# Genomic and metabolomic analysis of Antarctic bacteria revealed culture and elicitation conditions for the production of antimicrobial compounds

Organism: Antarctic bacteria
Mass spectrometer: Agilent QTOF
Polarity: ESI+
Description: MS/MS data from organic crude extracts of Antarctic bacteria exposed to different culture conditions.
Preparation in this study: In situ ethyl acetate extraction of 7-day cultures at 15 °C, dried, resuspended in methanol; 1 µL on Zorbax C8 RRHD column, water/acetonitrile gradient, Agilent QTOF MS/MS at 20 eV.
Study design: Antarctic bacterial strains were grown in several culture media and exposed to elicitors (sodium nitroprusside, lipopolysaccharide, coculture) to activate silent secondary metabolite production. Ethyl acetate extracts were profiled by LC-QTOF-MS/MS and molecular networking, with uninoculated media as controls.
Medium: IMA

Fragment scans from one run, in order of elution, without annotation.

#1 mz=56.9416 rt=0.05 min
Product m/z | height
:--- | :---
55.934 | 100
56.933 | 16

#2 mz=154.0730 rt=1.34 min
Product m/z | height
:--- | :---
58.976 | 9
63.002 | 39
64.010 | 23
70.045 | 100
77.015 | 5

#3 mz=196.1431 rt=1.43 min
Product m/z | height
:--- | :---
52.021 | 43
54.027 | 41
55.033 | 31
55.043 | 24
55.928 | 8
65.033 | 18
68.040 | 100
69.047 | 23
77.031 | 84
82.064 | 17
91.041 | 51
96.043 | 4
96.070 | 35
101.025 | 14
102.030 | 28
128.037 | 54
141.040 | 28
153.054 | 18
155.051 | 21

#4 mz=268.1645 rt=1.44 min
Product m/z | height
:--- | :---
53.036 | 9
55.012 | 100
56.012 | 8
56.043 | 19
59.006 | 11
65.032 | 12
66.041 | 7
67.033 | 9
67.045 | 10
68.041 | 38
69.036 | 10
70.058 | 13
77.031 | 24
80.036 | 8
81.033 | 14
82.016 | 9
82.055 | 17
83.061 | 7
91.044 | 23
92.013 | 13
94.051 | 13
95.061 | 10
96.041 | 16
96.068 | 12
104.049 | 8
105.044 | 7
107.045 | 18
117.031 | 10
121.060 | 11
124.036 | 67
128.043 | 9
138.046 | 9
142.043 | 9
145.063 | 7
154.042 | 11
170.050 | 8

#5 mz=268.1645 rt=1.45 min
Product m/z | height
:--- | :---
53.019 | 9
53.033 | 17
54.028 | 49
55.012 | 55
55.023 | 21
55.050 | 19
55.930 | 12
56.016 | 17
56.043 | 100
67.039 | 10
68.040 | 10
69.049 | 21
70.054 | 15
77.028 | 13
87.035 | 10
88.009 | 10
93.052 | 12
95.052 | 11
96.045 | 22
96.072 | 14
101.022 | 11
102.024 | 14
103.027 | 12
104.048 | 11
121.060 | 14
122.065 | 10
124.034 | 20
133.036 | 13
140.033 | 8
141.038 | 10
153.051 | 12
155.053 | 12
156.061 | 21
172.056 | 9
181.050 | 9
184.067 | 10

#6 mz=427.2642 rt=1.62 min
Product m/z | height
:--- | :---
59.042 | 50
70.053 | 29
77.028 | 100
81.057 | 42
83.015 | 15
85.017 | 54
107.034 | 80
117.045 | 31
121.084 | 55
122.083 | 22
122.973 | 37
129.057 | 10
143.068 | 35
154.047 | 47
160.071 | 16
162.080 | 15
164.063 | 40
168.079 | 20
173.109 | 56
175.065 | 57
183.062 | 42
186.093 | 29
187.091 | 25
192.049 | 99
193.024 | 48
224.069 | 40
247.089 | 43
269.068 | 34
269.100 | 4
300.081 | 33
336.719 | 47

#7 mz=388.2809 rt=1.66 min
Product m/z | height
:--- | :---
53.030 | 20
55.047 | 100
57.060 | 13
67.045 | 61
77.027 | 45
79.045 | 44
81.057 | 22
82.054 | 18
83.036 | 19
91.041 | 23
93.030 | 12
93.059 | 24
105.057 | 40
115.037 | 13
117.057 | 18
119.069 | 28
129.054 | 32
130.063 | 16
141.049 | 19
143.067 | 16
152.041 | 14
153.053 | 16
155.066 | 20
156.073 | 38
157.083 | 25
165.048 | 14
167.064 | 19
171.091 | 13
179.066 | 21
182.083 | 15
183.090 | 12
193.073 | 15
194.080 | 12
195.088 | 26
204.062 | 22
208.095 | 15

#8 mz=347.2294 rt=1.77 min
Product m/z | height
:--- | :---
55.051 | 100
56.052 | 68
67.053 | 50
77.036 | 14
79.053 | 41
80.055 | 42
81.066 | 34
106.025 | 23
118.067 | 5
119.045 | 32
119.086 | 23
132.070 | 25
135.013 | 40
157.062 | 17
172.037 | 8
173.010 | 63
173.055 | 12
193.092 | 32
206.069 | 24
207.070 | 36
224.078 | 36
236.046 | 29

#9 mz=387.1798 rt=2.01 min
Product m/z | height
:--- | :---
51.017 | 5
77.029 | 54
78.035 | 4
79.045 | 53
80.049 | 2
91.043 | 12
93.057 | 4
103.043 | 16
105.058 | 100
106.061 | 8

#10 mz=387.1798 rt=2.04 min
Product m/z | height
:--- | :---
51.016 | 3
65.030 | 3
77.029 | 42
78.033 | 2
79.045 | 37
80.049 | 4
91.041 | 5
93.060 | 2
103.042 | 30
104.046 | 4
105.058 | 100
106.062 | 10

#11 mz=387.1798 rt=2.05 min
Product m/z | height
:--- | :---
65.031 | 3
77.030 | 48
79.045 | 59
91.043 | 12
103.042 | 22
104.047 | 4
105.058 | 100
106.061 | 9

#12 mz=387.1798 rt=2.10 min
Product m/z | height
:--- | :---
51.032 | 9
53.046 | 2
55.064 | 2
65.049 | 3
77.051 | 52
79.068 | 49
80.070 | 7
91.068 | 5
103.072 | 26
104.077 | 3
105.089 | 100
106.090 | 9
107.097 | 2

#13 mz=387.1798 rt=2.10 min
Product m/z | height
:--- | :---
51.033 | 4
65.048 | 3
66.053 | 2
77.053 | 44
79.069 | 53
80.070 | 4
91.071 | 6
100.093 | 3
103.072 | 18
104.079 | 3
105.088 | 100
106.093 | 10

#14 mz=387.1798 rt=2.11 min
Product m/z | height
:--- | :---
53.033 | 3
65.031 | 4
77.029 | 42
79.045 | 41
91.043 | 5
103.043 | 21
105.058 | 100
106.059 | 7
119.034 | 2

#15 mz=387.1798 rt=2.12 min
Product m/z | height
:--- | :---
51.017 | 5
65.030 | 3
77.030 | 45
78.033 | 2
79.045 | 38
80.050 | 4
91.043 | 2
103.042 | 31
104.044 | 5
105.059 | 100
106.063 | 5

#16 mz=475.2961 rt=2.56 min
Product m/z | height
:--- | :---
56.067 | 2
57.080 | 100
58.081 | 4
61.036 | 2
69.082 | 4
77.052 | 35
78.056 | 2
81.081 | 3
89.963 | 2
91.070 | 17
95.066 | 3
105.086 | 4
115.072 | 4
117.088 | 3
119.107 | 2
120.064 | 3
145.130 | 2
147.143 | 12
152.088 | 11
153.095 | 21
159.040 | 3
175.047 | 7
213.063 | 3
215.061 | 15
251.089 | 23

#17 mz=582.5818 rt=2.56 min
Product m/z | height
:--- | :---
55.064 | 11
57.080 | 100
58.083 | 11
60.055 | 4
67.066 | 5
69.081 | 3
70.078 | 55
71.097 | 26
73.040 | 9
73.076 | 2
81.084 | 5
83.064 | 4
83.099 | 5
85.114 | 18
88.090 | 72
89.095 | 4
93.084 | 2
95.098 | 5
97.094 | 3
97.117 | 4
102.108 | 7
106.105 | 3
149.160 | 3
154.149 | 3
259.142 | 4
311.347 | 5

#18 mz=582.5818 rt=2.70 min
Product m/z | height
:--- | :---
55.048 | 10
56.987 | 2
57.027 | 2
57.063 | 100
58.066 | 9
60.037 | 3
67.045 | 2
69.060 | 4
70.057 | 45
71.076 | 29
72.078 | 2
74.050 | 2
79.041 | 3
81.061 | 3
83.075 | 4
85.090 | 7
86.049 | 5
88.065 | 44
95.074 | 4
97.085 | 3
102.079 | 8
104.058 | 3
106.073 | 18
311.253 | 3

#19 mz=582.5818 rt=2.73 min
Product m/z | height
:--- | :---
55.048 | 18
57.064 | 100
58.067 | 9
67.046 | 8
68.043 | 3
69.063 | 6
70.057 | 38
71.061 | 7
71.077 | 17
79.046 | 2
81.063 | 3
85.092 | 10
88.066 | 25
95.076 | 6
96.075 | 3
97.085 | 2
102.080 | 4
128.087 | 3
253.982 | 2
298.283 | 2
311.257 | 3
312.263 | 3
477.585 | 2

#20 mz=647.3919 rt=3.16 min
Product m/z | height
:--- | :---
57.068 | 45
61.027 | 53
69.030 | 64
83.057 | 47
91.051 | 54
95.046 | 48
105.068 | 100
106.072 | 45
116.056 | 100
117.066 | 54
119.084 | 50
147.115 | 45
148.119 | 20
159.014 | 16
235.050 | 87
291.115 | 39
306.109 | 68

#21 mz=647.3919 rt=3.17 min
Product m/z | height
:--- | :---
57.070 | 100
71.049 | 49
77.040 | 31
91.053 | 35
95.049 | 17
105.067 | 64
121.064 | 38
141.074 | 22
235.049 | 54
391.152 | 5
564.061 | 7

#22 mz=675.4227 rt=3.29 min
Product m/z | height
:--- | :---
55.052 | 43
71.046 | 33
73.026 | 53
73.042 | 34
85.027 | 27
91.051 | 100
93.068 | 56
106.072 | 60
111.107 | 46
121.068 | 24
203.144 | 25
219.170 | 5
323.133 | 12
